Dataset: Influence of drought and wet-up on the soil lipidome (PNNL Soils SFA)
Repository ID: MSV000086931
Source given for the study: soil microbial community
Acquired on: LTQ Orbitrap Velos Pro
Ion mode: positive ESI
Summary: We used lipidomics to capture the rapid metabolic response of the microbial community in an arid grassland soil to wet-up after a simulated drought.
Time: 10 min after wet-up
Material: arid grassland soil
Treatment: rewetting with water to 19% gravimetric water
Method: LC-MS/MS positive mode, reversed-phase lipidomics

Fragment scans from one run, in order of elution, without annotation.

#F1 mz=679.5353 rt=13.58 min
231.165:164 344.290:114 449.448:129 467.412:38 548.514:136 562.610:87 566.520:999 579.679:45 580.558:630 651.636:62 661.674:46

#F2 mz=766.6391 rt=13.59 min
678.957:65 679.605:640 708.638:167 721.643:40 730.744:123 731.726:58 747.840:327 748.734:999 749.666:227

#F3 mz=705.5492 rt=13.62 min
132.102:44 150.077:42 155.117:36 164.093:604 165.098:41 166.072:34 199.180:306 227.175:160 231.170:110 245.185:235 348.287:57 362.305:38 366.298:39 433.378:999 447.393:450 461.373:635 475.389:365 479.384:38

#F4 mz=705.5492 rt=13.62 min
227.127:50 231.104:59 245.155:148 344.284:48 358.267:114 461.418:123 475.432:75 564.580:30 574.510:202 588.496:90 592.481:999 593.155:30 606.510:630 669.605:49 677.640:68 686.657:106 687.647:370

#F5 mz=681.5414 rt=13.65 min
100.111:57 135.116:51 185.164:114 186.168:80 213.159:57 231.169:84 308.195:53 364.359:121 381.383:506 403.149:85 421.379:414 422.381:997 423.385:999 449.372:229 450.376:656 451.379:824 577.531:67 645.628:605

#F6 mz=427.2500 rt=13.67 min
164.985:38 179.001:181 180.980:35 194.996:139 196.975:15 197.011:34 210.991:47 247.063:243 261.079:98 263.058:126 265.074:79 277.074:33 279.053:23 279.089:53 281.069:18 329.141:46 347.152:27 427.250:999

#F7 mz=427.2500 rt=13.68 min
165.016:59 178.941:399 195.009:132 223.038:71 247.003:728 261.001:744 262.982:141 265.113:36 277.021:95 279.061:95 329.103:999 343.205:114 345.157:79 347.181:117 371.300:79 391.433:31 409.346:240

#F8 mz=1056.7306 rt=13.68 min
592.513:75 625.498:40 629.501:140 643.493:406 647.433:372 661.478:999 891.893:46 1020.948:54 1038.867:461

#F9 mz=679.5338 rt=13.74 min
132.102:69 185.165:216 199.181:58 213.159:118 227.175:44 231.170:294 336.289:79 354.301:48 421.378:929 435.395:34 449.373:999 463.388:57 466.397:44 467.385:61

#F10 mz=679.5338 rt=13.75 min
231.179:145 344.316:124 449.455:118 548.511:139 562.583:63 566.511:999 580.555:469 651.605:44 661.641:102

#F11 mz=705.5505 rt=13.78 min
231.179:135 344.303:96 475.459:135 493.388:32 574.535:154 588.559:68 592.579:999 606.543:438 677.822:44 687.685:96

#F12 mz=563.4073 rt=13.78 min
341.242:91 371.269:87 427.367:132 439.354:130 493.447:37 495.406:999 544.769:57 545.559:208
